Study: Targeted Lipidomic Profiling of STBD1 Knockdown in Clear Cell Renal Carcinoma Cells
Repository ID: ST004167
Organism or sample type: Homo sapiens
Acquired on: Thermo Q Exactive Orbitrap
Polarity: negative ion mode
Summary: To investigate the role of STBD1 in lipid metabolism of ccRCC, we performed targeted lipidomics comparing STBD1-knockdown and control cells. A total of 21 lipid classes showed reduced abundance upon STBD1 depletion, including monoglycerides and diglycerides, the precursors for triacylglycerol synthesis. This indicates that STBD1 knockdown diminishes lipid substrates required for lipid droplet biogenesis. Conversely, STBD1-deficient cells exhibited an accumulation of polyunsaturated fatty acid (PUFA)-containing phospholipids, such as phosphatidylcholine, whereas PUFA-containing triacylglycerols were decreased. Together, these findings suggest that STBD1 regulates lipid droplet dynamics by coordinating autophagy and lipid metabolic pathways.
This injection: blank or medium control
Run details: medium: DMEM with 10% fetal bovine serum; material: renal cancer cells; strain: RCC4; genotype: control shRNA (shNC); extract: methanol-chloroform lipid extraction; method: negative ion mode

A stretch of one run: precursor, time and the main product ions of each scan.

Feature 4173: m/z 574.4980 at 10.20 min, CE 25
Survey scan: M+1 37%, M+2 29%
97.4787 [100], 516.0085 [18], 531.1500 [18], 407.3052 [18], 87.8403 [17], 100.2325 [17], 86.5390 [15], 101.6436 [15]

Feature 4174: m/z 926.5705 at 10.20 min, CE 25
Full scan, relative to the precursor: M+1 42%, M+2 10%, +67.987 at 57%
112.9843 [100], 180.9725 [7], 457.1946 [4], 264.9547 [3]

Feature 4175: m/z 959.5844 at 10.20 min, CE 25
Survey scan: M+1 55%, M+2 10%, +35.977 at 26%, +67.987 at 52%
891.6008 [100], 241.0104 [18], 309.2823 [16], 102.9551 [13], 155.0926 [11]

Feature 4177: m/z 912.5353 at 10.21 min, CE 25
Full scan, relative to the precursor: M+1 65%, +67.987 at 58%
112.9845 [100], 776.5581 [76], 357.2822 [55], 580.9922 [22], 327.2346 [21], 580.9122 [17], 670.7605 [10], 202.7919 [10], 722.8383 [9], 645.7921 [9], 283.2422 [8], 109.0705 [8], 303.2255 [8]

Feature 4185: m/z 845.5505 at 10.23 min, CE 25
281.2493 [100], 777.5611 [68], 282.2520 [60], 357.2809 [57], 785.5848 [51], 295.2644 [40], 358.2845 [32], 328.2359 [31], 327.2336 [30], 296.2671 [29], 284.2470 [19], 283.2427 [16], 807.8234 [15], 230.0452 [12]

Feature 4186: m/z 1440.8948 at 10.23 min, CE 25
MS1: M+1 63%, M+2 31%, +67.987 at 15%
290.0897 [100], 559.4738 [40], 468.3055 [35], 135.9527 [34], 537.3823 [34], 420.9131 [31], 259.1617 [29]

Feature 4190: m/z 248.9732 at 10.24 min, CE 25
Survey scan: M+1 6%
248.9731 [100], 112.9843 [1]

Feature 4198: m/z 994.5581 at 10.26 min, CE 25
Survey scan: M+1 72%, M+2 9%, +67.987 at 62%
112.9844 [100], 180.9723 [6], 677.3782 [5], 303.9105 [5], 213.0637 [5], 296.3621 [5], 412.8253 [5], 310.7692 [5], 92.0159 [4]

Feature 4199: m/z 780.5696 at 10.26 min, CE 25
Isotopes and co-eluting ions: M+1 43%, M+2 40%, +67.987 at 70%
281.2490 [100], 730.5755 [47], 255.2318 [41], 580.9335 [27], 303.2335 [18], 581.0167 [13], 503.5999 [10], 287.3198 [10], 459.2469 [9], 334.1264 [8], 82.1110 [8]

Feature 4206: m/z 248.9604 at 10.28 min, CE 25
112.9843 [100]

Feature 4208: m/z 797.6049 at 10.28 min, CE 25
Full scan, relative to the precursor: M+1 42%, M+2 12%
288.2924 [100], 737.5856 [35], 241.2174 [34], 413.7924 [8], 319.6555 [8], 495.4333 [7]

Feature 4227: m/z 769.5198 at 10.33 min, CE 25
281.2485 [100], 305.2490 [89], 306.2521 [72], 282.2519 [70], 701.5319 [61], 283.2643 [30], 284.2674 [20], 255.2328 [10], 437.2874 [7], 256.2370 [7], 140.0105 [6], 436.2838 [6], 282.2810 [6], 196.0379 [5]

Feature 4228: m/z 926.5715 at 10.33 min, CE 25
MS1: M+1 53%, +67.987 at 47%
112.9844 [100], 97.4781 [19], 180.9724 [8], 353.0585 [3]

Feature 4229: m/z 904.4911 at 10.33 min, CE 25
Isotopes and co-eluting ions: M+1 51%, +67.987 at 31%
281.2488 [100], 700.5286 [82], 305.2495 [39], 768.5402 [28], 112.9842 [28], 255.2322 [14], 436.2826 [9], 283.2631 [9], 667.1779 [6], 893.7725 [6], 735.8393 [6], 158.9764 [5], 82.0257 [4]

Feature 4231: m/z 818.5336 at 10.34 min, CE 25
303.2330 [100], 750.5439 [32], 281.2485 [28], 758.5772 [17], 464.3138 [14], 282.2523 [10], 267.2325 [9], 269.2485 [8], 283.2621 [8], 255.2333 [7], 259.2434 [6], 446.3029 [5], 295.2658 [4], 94.9235 [3]

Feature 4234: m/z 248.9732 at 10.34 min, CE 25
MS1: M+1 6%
248.9731 [100], 112.9842 [1]

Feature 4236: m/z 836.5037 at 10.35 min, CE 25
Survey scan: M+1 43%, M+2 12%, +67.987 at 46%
281.2487 [100], 700.5288 [67], 305.2487 [31], 768.5399 [12], 436.2823 [11], 283.2640 [10], 255.2325 [10], 112.9840 [8], 281.2799 [4], 480.3104 [3], 612.2676 [2], 669.0510 [2], 822.0756 [2], 418.2703 [2]

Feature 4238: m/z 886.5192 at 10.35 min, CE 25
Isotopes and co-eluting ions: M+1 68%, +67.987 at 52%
303.2331 [100], 750.5441 [50], 112.9842 [12], 464.3146 [12], 259.2428 [6], 156.1172 [4], 660.5938 [3], 173.1713 [3]

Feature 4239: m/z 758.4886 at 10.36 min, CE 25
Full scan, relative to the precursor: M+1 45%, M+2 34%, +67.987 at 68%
281.2489 [100], 700.5288 [21], 758.4813 [15], 281.2194 [6], 436.2837 [6], 255.2331 [5], 282.2526 [5], 583.7184 [4], 690.7831 [4], 629.8439 [4], 658.7778 [4], 388.3329 [3], 131.8593 [3], 121.0191 [3]

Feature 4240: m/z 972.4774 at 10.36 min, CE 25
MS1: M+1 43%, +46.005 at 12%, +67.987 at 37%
700.5294 [100], 112.9843 [85], 281.2490 [76], 768.5277 [33], 266.8718 [13], 158.9753 [12], 776.7559 [12], 78.9789 [12], 496.9958 [11], 203.2186 [11], 94.9175 [10]

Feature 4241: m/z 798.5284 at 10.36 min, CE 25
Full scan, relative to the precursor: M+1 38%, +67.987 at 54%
281.2485 [100], 267.2333 [58], 730.5401 [51], 288.2927 [29], 269.2491 [24], 283.2640 [21], 96.9583 [19], 289.2964 [15], 738.5820 [11], 563.4286 [9], 466.2945 [8], 77.1056 [8], 639.7831 [7], 227.0075 [7]

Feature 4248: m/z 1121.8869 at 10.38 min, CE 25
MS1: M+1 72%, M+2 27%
229.1346 [100], 158.0601 [57], 772.7444 [50], 760.7340 [45], 1121.8767 [38], 1043.8969 [33], 672.6758 [18], 182.1295 [10], 137.0706 [10], 932.4708 [9], 111.8443 [9], 102.8755 [9]

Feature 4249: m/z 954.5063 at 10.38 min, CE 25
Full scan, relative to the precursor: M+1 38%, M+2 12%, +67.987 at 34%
303.2329 [100], 750.5457 [64], 112.9841 [34], 464.3150 [15], 818.5236 [6], 921.8618 [5], 417.1558 [5]

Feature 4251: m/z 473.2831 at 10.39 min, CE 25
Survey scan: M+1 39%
473.2823 [100], 97.4766 [12], 438.1929 [3], 309.7888 [3], 165.5050 [3]

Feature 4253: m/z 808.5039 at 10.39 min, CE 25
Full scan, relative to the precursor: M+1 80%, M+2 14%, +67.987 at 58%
303.2331 [100], 808.4981 [19], 750.5439 [19], 464.3151 [7], 445.1395 [6], 259.2460 [6], 452.8082 [6], 269.2444 [6], 373.7876 [6], 281.2495 [6], 289.1282 [5]

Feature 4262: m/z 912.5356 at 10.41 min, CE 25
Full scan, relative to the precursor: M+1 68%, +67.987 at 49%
329.2491 [100], 776.5616 [61], 112.9842 [15], 464.3195 [10], 771.0595 [9], 866.4988 [8], 531.1961 [7], 285.2612 [7], 493.1352 [7], 175.8946 [6], 167.1198 [5]

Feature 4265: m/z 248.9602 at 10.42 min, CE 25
112.9843 [100]

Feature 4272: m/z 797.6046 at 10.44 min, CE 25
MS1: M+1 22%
288.2925 [100], 737.5856 [41], 241.2174 [41], 433.0975 [11], 619.9667 [11], 457.0502 [11], 116.8712 [9]

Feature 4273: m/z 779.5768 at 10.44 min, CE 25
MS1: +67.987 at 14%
358.2823 [100], 357.2806 [67], 779.5777 [65], 330.2524 [47], 329.2493 [34], 472.4346 [28], 750.3451 [27], 517.1740 [26], 255.2346 [26], 191.2452 [25], 365.8370 [25], 606.3582 [24], 578.6681 [23], 496.1042 [22]

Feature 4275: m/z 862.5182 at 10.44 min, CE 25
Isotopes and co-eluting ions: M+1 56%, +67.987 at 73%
281.2487 [100], 726.5466 [49], 112.9841 [9], 462.3037 [8], 378.2041 [7], 102.9549 [7], 751.9312 [7], 249.1909 [7], 284.8066 [6]

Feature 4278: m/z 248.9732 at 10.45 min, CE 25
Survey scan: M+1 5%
248.9732 [100], 112.9844 [1]

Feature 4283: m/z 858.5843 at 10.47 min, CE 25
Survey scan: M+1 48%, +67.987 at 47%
112.9844 [100], 199.8516 [5], 772.7502 [5], 329.2456 [5], 677.8116 [4], 622.1232 [4], 291.3570 [4]

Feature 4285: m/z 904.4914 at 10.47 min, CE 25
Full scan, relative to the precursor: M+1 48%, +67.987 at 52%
281.2487 [100], 700.5286 [99], 112.9841 [29], 305.2492 [17], 614.0134 [14], 233.8875 [13], 880.8646 [12], 353.1762 [12], 836.5184 [12], 136.8557 [11], 104.9518 [10]

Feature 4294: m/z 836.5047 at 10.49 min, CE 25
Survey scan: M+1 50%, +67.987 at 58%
281.2485 [100], 700.5275 [73], 305.2497 [19], 768.5352 [11], 436.2808 [8], 444.8255 [8], 362.1946 [8], 720.5054 [7], 366.6864 [7], 96.9167 [6]

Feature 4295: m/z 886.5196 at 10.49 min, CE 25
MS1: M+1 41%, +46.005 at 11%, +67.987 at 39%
303.2331 [100], 750.5439 [65], 112.9839 [28], 464.3117 [11], 578.2075 [10], 438.4523 [10], 363.3133 [9], 332.2126 [9], 240.8580 [8], 143.1671 [8], 183.8318 [8]

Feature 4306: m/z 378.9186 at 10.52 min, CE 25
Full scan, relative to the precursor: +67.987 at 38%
174.9555 [100], 97.4799 [18], 242.9441 [15], 314.1923 [9], 97.4746 [8], 327.5538 [8], 82.6127 [8], 105.3103 [8], 183.4109 [7]

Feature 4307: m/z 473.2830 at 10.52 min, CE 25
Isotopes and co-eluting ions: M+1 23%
473.2820 [100], 97.4793 [27], 278.0455 [6], 290.1391 [5], 142.7105 [5]

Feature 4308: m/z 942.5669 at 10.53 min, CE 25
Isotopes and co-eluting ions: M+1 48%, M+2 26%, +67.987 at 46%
112.9844 [100], 97.4772 [6], 452.7889 [5], 376.5989 [5], 84.9159 [5], 99.6741 [4], 83.6363 [4], 130.3471 [4]

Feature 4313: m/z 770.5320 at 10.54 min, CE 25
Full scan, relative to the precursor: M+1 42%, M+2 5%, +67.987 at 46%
281.2485 [100], 702.5437 [57], 255.2332 [20], 438.2995 [8], 253.2172 [4], 78.0614 [3], 126.1429 [3], 447.3747 [3], 281.2246 [2]

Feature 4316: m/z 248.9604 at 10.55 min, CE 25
112.9844 [100]

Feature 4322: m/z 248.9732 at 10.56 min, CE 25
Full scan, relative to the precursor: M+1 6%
248.9731 [100], 112.9844 [1]

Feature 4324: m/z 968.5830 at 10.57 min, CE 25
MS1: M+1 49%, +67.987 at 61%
112.9843 [100], 180.9725 [9], 174.9541 [3], 496.5457 [3], 631.8608 [3], 83.0231 [3]

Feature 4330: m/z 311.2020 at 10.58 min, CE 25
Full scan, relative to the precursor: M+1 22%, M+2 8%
311.1992 [100], 174.9550 [53], 149.0967 [17], 191.1566 [5], 113.8921 [5]

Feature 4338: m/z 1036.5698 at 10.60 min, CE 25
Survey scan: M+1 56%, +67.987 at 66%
112.9844 [100], 180.9727 [9], 248.9604 [4], 910.9158 [3], 631.2218 [3], 409.2871 [3], 163.1861 [3], 615.3369 [3], 136.1001 [3], 395.0509 [3], 104.9305 [3], 590.3542 [2], 383.1873 [2], 109.8888 [2]

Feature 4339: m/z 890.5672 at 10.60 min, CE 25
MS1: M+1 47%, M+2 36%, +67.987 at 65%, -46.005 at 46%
102.9555 [100], 555.6297 [7], 754.5687 [7], 193.8936 [6], 555.5322 [6], 266.9699 [5]

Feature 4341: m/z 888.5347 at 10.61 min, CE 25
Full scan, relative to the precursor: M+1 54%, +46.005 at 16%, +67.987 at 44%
303.2336 [100], 752.5600 [75], 329.1735 [11], 180.9631 [10], 176.8800 [9]

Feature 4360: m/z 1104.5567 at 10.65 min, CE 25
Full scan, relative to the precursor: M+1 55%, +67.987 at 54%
112.9844 [100], 248.9602 [20], 180.9726 [14], 916.8993 [4], 419.2884 [4], 316.9483 [4], 326.9576 [4], 398.7862 [3], 79.0953 [3], 75.9567 [3]

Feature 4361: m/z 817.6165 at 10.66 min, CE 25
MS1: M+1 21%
757.6042 [100], 281.2486 [89], 730.5443 [85], 282.2527 [71], 311.2958 [68], 279.2339 [67], 280.2367 [53], 152.9946 [50], 447.2884 [47], 312.3010 [41], 78.9568 [29], 382.4402 [28], 448.2858 [27], 544.4359 [25]

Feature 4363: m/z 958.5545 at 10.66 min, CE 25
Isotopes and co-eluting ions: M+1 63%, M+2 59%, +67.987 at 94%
102.9555 [100], 112.9841 [14], 170.9439 [6], 281.2495 [5], 449.8288 [5], 194.9095 [5], 412.4361 [5], 151.8575 [4], 236.1631 [4]

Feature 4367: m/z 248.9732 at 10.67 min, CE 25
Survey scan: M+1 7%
248.9731 [100], 112.9843 [1]

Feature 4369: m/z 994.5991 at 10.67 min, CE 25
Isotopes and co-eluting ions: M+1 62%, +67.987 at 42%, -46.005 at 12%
112.9843 [100], 180.9728 [11], 272.0128 [5], 158.9116 [5]

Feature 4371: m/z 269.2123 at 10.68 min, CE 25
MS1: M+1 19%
269.2118 [100], 93.9471 [7]

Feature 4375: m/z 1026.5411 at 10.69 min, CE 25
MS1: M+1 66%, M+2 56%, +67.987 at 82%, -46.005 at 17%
102.9556 [100], 580.9572 [24], 112.9840 [18], 238.9317 [7], 457.8874 [6]

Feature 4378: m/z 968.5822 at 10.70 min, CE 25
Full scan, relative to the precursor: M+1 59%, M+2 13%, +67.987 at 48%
112.9844 [100], 180.9723 [6]

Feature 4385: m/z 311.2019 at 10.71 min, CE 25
311.1989 [100], 174.9552 [57], 149.0965 [18], 229.9909 [9], 146.9593 [9], 172.9817 [6], 161.2119 [6], 145.9395 [6]

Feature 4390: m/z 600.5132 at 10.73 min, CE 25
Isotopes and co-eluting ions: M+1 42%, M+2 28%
446.5247 [100], 99.9986 [82], 289.2343 [82], 326.8734 [79]

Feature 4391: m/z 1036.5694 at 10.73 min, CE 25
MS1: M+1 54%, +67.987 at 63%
112.9844 [100], 180.9730 [7], 248.9597 [5], 699.1525 [2], 646.9789 [2]

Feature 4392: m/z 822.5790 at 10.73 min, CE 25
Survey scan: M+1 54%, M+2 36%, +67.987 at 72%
281.2484 [100], 772.5867 [37], 283.2643 [32], 508.3402 [5], 255.2330 [5], 359.2883 [5], 357.2780 [4], 358.2827 [4], 503.7113 [4], 284.2680 [4], 343.2982 [4], 309.2779 [4], 709.9996 [3], 629.2280 [3]

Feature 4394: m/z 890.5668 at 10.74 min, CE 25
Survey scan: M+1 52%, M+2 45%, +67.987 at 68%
102.9555 [100], 833.1382 [5], 332.8159 [5], 220.2205 [5], 767.9023 [5], 194.2392 [4], 107.8456 [4], 128.9590 [4], 232.9999 [4], 326.7332 [4]

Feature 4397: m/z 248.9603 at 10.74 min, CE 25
112.9842 [100]

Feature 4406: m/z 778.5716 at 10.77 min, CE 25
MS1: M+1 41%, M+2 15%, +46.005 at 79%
329.2496 [100], 255.2327 [78], 778.5760 [36], 718.5662 [28], 269.2482 [19], 466.3341 [18], 525.6888 [12], 632.2957 [11], 203.8388 [11], 81.9813 [9]

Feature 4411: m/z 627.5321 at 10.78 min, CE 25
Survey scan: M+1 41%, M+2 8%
385.4475 [100], 97.9355 [75], 129.9149 [71], 76.0032 [70]

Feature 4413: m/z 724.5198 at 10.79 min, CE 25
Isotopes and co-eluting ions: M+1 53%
158.9743 [100], 115.9193 [92], 100.9322 [34], 619.3073 [16], 688.8806 [15], 164.1040 [14], 197.8944 [14], 80.0132 [13], 95.9359 [11]

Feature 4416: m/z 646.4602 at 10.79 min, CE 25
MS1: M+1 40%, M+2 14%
80.9154 [100], 327.1310 [11], 640.9630 [10], 539.4679 [10], 78.9169 [9], 543.4964 [9]

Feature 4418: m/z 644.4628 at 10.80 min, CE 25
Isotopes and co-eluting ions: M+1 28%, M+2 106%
78.9174 [100], 185.7737 [11], 114.0174 [10], 116.9000 [9]

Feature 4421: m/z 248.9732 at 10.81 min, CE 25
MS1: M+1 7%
248.9731 [100], 112.9843 [2]

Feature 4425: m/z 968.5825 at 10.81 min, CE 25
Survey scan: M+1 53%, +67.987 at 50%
112.9843 [100], 180.9724 [5], 542.1112 [3], 922.7703 [3], 404.9903 [2], 941.4769 [2], 128.9914 [2], 891.4786 [2], 291.0348 [2], 544.9764 [2]

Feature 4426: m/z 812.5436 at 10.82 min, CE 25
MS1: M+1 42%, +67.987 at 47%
281.2487 [100], 283.2643 [38], 744.5529 [29], 309.2797 [11], 255.2324 [10], 230.0518 [5], 609.0515 [5], 708.0325 [4]

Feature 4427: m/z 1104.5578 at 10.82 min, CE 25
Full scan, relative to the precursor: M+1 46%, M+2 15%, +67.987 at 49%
112.9844 [100], 248.9603 [18], 180.9729 [14], 1079.0658 [7], 1008.1736 [6], 501.0683 [6], 634.7044 [6], 189.2032 [6], 952.5265 [5], 185.8121 [5], 248.2935 [5], 505.9733 [5], 93.8608 [4], 90.8708 [4]

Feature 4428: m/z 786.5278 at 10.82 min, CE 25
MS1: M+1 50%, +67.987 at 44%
255.2326 [100], 718.5365 [47], 283.2641 [24], 491.2226 [9], 499.7266 [8], 480.3076 [7], 441.5244 [7], 231.9068 [7], 229.1339 [7]

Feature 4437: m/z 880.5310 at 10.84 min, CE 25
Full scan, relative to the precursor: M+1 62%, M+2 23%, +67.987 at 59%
281.2488 [100], 744.5543 [56], 283.2643 [32], 112.9840 [7], 480.3124 [6], 309.2818 [5], 92.9263 [5], 444.2151 [4], 330.0875 [4], 374.2010 [4], 124.8647 [4]

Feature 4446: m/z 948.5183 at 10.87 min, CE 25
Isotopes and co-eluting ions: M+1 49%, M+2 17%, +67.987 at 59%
281.2486 [100], 744.5553 [70], 112.9844 [53], 283.2646 [41], 812.5372 [9], 281.2798 [6], 480.3059 [6], 569.1208 [4], 84.8747 [4]

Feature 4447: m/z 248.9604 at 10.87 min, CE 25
112.9844 [100]

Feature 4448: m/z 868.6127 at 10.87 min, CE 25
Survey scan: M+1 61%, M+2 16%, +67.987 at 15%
112.9843 [100], 703.6781 [7], 479.1632 [6], 549.5306 [6], 209.8757 [6], 237.8170 [6], 93.0194 [6], 80.0069 [6], 375.9780 [6]

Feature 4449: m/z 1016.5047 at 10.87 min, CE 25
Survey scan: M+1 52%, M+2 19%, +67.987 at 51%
112.9845 [100], 281.2488 [98], 744.5513 [95], 283.2641 [39], 812.5363 [19], 611.6257 [11], 383.1940 [11], 416.7765 [11], 191.0486 [9]

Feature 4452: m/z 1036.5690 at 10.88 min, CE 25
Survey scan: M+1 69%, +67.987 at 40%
112.9842 [100], 580.8661 [17], 180.9722 [9], 260.9436 [9], 366.9935 [8]

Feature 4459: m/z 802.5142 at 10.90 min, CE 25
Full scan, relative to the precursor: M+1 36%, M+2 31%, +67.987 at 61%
281.2486 [100], 802.5150 [33], 283.2641 [29], 744.5558 [26], 339.2083 [6], 756.6194 [5], 281.2798 [4], 480.3118 [4], 355.2625 [4], 594.5723 [3], 600.2841 [3]

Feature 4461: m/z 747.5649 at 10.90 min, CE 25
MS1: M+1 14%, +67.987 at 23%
282.2522 [100], 283.2556 [64], 281.2487 [63], 747.5626 [35], 284.2646 [30], 285.2707 [20], 140.0111 [5], 377.4143 [5], 478.7444 [5], 483.3180 [5], 516.0181 [5], 134.1633 [4], 282.2817 [3]

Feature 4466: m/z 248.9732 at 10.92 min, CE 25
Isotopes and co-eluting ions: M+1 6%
248.9731 [100], 112.9844 [1]

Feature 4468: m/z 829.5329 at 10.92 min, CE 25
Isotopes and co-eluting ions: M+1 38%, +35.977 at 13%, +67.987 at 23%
281.2485 [100], 829.5344 [32], 283.2642 [28], 744.5522 [22], 282.2521 [12], 769.6185 [10], 807.0994 [8], 545.4620 [7], 190.9034 [7], 442.7687 [7], 433.8951 [7], 304.2330 [7], 502.2169 [6]

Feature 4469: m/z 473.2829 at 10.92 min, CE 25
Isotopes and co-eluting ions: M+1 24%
473.2818 [100], 424.7476 [3], 361.1251 [3], 89.9172 [3]

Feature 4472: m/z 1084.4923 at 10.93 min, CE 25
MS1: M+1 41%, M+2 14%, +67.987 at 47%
112.9842 [100], 281.2492 [60], 744.5558 [41], 812.5438 [18], 283.2642 [16], 430.6549 [12], 135.0131 [10], 760.6237 [10], 279.0428 [9], 242.7414 [9]

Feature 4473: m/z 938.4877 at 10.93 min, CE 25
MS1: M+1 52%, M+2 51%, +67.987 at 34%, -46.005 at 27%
102.9554 [100], 281.2485 [99], 802.5001 [52], 744.5535 [41], 283.2641 [30], 693.6867 [11], 84.9363 [10], 449.6541 [10], 140.0106 [10], 279.3016 [9], 77.9533 [9], 87.1121 [8]

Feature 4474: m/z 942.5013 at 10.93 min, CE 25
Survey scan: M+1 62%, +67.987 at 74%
874.5090 [100], 174.9560 [67], 580.9715 [41], 581.0651 [33], 112.9840 [23], 411.2093 [22], 281.2476 [21], 856.9662 [18], 177.0199 [17], 564.2609 [16], 298.0015 [15], 169.9667 [15], 894.9911 [14], 466.1648 [14]

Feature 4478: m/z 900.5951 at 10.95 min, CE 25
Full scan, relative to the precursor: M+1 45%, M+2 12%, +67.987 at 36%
112.9844 [100], 830.4313 [5], 716.8087 [5], 247.0031 [4], 355.2693 [4], 100.8523 [4], 330.8322 [4], 211.8482 [4]

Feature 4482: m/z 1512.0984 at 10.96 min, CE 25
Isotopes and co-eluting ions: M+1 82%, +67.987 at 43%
281.2485 [100], 283.2659 [46], 744.5533 [43], 97.4815 [29], 97.4749 [23], 1394.2000 [12], 608.4119 [11], 1171.6219 [11], 1275.1991 [11], 480.3095 [10], 96.5306 [10], 101.4215 [10], 85.5592 [9], 289.1603 [9]

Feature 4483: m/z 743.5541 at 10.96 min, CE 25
281.2492 [100], 676.9160 [68], 227.8405 [65], 126.1639 [60], 227.9115 [59]

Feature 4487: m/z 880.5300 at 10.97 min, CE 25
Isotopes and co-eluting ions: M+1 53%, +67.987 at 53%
281.2486 [100], 744.5548 [56], 283.2643 [35], 112.9843 [8], 812.5406 [7], 480.3101 [5], 196.0376 [2]

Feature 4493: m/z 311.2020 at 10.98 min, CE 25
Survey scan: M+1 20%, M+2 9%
311.1998 [100], 174.9553 [34], 149.0958 [14], 242.9767 [4], 119.1064 [4]

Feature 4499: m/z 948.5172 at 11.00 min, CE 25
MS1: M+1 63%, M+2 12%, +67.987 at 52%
281.2485 [100], 744.5540 [86], 112.9844 [52], 283.2649 [31], 812.5288 [11], 744.6794 [8], 642.3943 [5], 738.0608 [5], 377.4278 [5], 707.0306 [5], 121.9004 [5], 111.9542 [4]

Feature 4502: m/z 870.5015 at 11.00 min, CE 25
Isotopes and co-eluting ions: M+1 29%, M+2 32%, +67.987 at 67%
281.2490 [100], 802.5162 [61], 744.5555 [34], 283.2643 [29], 102.9554 [24], 442.4773 [17], 595.9449 [15], 195.8420 [14], 103.9114 [14]
